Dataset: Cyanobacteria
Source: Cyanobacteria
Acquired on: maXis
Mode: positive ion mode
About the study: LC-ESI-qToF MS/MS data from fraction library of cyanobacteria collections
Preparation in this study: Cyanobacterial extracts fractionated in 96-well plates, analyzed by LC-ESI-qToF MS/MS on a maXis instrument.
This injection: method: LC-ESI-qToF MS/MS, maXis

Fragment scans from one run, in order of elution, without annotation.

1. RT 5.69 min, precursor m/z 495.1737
493.2913:100 493.2441:6 492.2389:6 483.7236:3 479.2825:5 472.7106:3 472.1786:3 468.7949:3 463.2382:4 454.7958:3 453.2477:3 451.2432:9 450.2160:3 449.1885:3 447.1476:3 439.2704:4 437.2711:3 432.9355:3 429.2803:3 419.2445:5 327.1487:3 305.1530:3 293.1120:3 288.9231:4 281.0998:3 273.2249:5 256.8878:3 234.1129:4 226.9491:3 220.0589:3 219.0611:7 213.1351:3 195.1129:3 165.0514:3 161.1355:3 144.0711:3

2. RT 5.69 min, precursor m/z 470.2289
468.3083:74 467.2694:32 453.2618:37 452.3049:65 441.2636:100 428.2986:39 423.2500:61 410.9761:37 407.2551:90 405.2413:73 377.2439:42 372.1841:34 367.2272:43 353.1812:31 339.2321:30 311.0028:32 305.8659:35 273.2235:36 265.1591:37 265.1178:31 255.2080:31 253.1098:35 225.1000:40 201.1593:45 199.1460:42 189.0872:58 183.1145:49 173.1366:33 171.0796:31 167.0307:43 163.1092:29 161.1321:52 151.0732:44 143.0840:35 137.0592:34 135.0796:35

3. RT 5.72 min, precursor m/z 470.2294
468.2940:12 468.2649:15 467.2878:12 455.2711:25 455.2330:12 454.2189:10 453.2981:22 443.3018:11 441.2617:34 440.2655:12 421.2614:11 409.2700:11 408.2593:26 407.2545:100 395.2477:15 380.2645:12 321.1768:29 289.2142:17 281.2233:10 278.2049:12 274.2350:17 273.2158:37 270.1953:12 241.1244:16 206.1688:12 201.1647:10 189.1638:14 185.1270:12 179.1362:11 167.0848:11 153.0574:13 152.0653:11 137.0707:12 121.1015:11 119.0838:21 109.0720:10

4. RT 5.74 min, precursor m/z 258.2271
256.2974:100 256.2349:52 256.1075:34 249.0996:47 241.2701:39 241.1526:57 240.2821:64 239.1446:42 239.0930:49 237.9836:43 234.9543:38 226.0101:45 224.1622:37 215.9889:42 211.0201:46 210.0847:56 207.1790:56 192.9928:49 189.1603:41 177.0414:40 171.1059:43 168.1903:32 163.0129:39 159.1140:35 147.1181:38 123.0775:35 113.9636:44 105.0677:41

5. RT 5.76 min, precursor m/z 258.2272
256.3016:100 256.2602:62 256.1234:20 250.1339:25 248.1082:27 247.1125:28 240.1279:26 239.1668:25 238.9299:33 235.0916:27 223.1326:27 218.1024:32 212.0707:26 196.9129:32 193.0647:26 189.1623:19 188.1420:21 187.1498:26 185.1246:20 180.9735:22 177.1288:22 172.0494:26 169.0662:27 152.1073:25 149.1329:22 140.0044:23 133.9982:20 123.0819:26 99.0459:23

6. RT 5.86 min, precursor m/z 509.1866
507.3156:7 507.2836:4 507.2346:5 506.2463:6 491.2977:5 490.7465:5 475.2953:6 474.2923:6 467.3023:10 466.2983:23 465.2937:100 464.9983:5 462.7869:4 457.3198:4 455.2796:5 451.3058:5 449.2538:4 439.2806:8 438.7219:4 436.2249:5 435.4024:4 432.0499:4 431.2355:4 423.2443:4 409.8795:4 406.2539:4 361.1653:4 353.9525:4 271.2035:4 258.0691:4 242.9353:4 235.0820:4 217.1158:4 181.0508:5 135.0827:4 133.0828:8

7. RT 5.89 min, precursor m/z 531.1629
529.3791:55 529.3079:64 528.3459:57 528.2953:52 493.2885:84 491.3071:53 485.2929:53 482.2505:46 475.3538:44 470.3196:100 470.1794:48 467.2930:79 464.7946:50 463.7800:47 462.7661:47 442.2220:48 441.2352:56 427.2496:67 418.2207:49 402.2538:47 379.1961:45 326.1745:46 326.0883:50 321.1486:45 307.1134:46 295.2077:48 293.1791:60 290.1357:51 269.2348:48 264.1753:48 250.1463:68 214.1329:48 209.0878:53 194.9936:44 189.1585:50 165.0183:45

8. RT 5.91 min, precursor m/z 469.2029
467.2691:13 452.2842:26 451.2812:48 439.2784:13 433.2732:19 427.2870:12 427.2455:12 424.2514:12 423.2921:12 423.2554:20 406.2440:24 405.2395:26 383.2501:15 379.2618:11 378.2458:47 377.2466:100 360.2325:10 359.2327:13 349.2491:15 287.2341:12 273.2218:23 245.1174:21 225.1662:10 223.0947:10 219.1739:12 205.1559:11 201.1616:12 195.0641:17 189.1614:13 187.1457:12 171.0836:12 167.0677:10 161.1357:15 137.0241:13 124.1194:15 123.1149:17

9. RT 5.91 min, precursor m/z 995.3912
511.2911:7 510.2890:28 509.2869:100 467.3058:2 466.2989:10 465.2962:39

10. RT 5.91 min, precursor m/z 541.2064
539.2586:39 510.2791:39 509.2888:100 508.8383:44 501.2454:48 498.5850:40 498.2207:41 495.2722:72 486.7751:54 484.2585:50 482.7621:51 481.2462:37 480.7356:41 480.6920:40 471.2459:40 465.2999:88 444.2415:42 427.2828:38 417.1473:38 413.2792:40 379.2776:39 361.2325:39 321.1381:53 266.9901:37 265.0947:41 247.0499:46 244.1468:44 237.1524:40 219.0762:38 207.0587:43 193.0813:42 183.1186:43 177.0520:36 163.0053:41 123.0390:47 117.0688:51

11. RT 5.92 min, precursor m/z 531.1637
528.3209:27 495.2671:43 493.2893:83 491.3074:26 487.7458:37 485.2792:29 481.2506:39 471.3300:51 470.3246:100 468.2868:30 468.2271:26 467.2899:46 464.7975:56 464.2741:32 463.2891:78 462.2901:49 459.2481:39 442.2474:26 405.2696:26 379.2505:34 365.2348:28 279.2185:27 273.2214:25 255.2007:28 250.1433:28 245.1957:29 241.0723:32 228.0668:28 210.1523:35 209.0649:35 209.0390:34 204.1059:25 179.1046:29 179.0300:34 177.1288:40 109.1158:29

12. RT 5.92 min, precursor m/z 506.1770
466.2983:23 465.2959:100 462.7928:2 462.2834:4
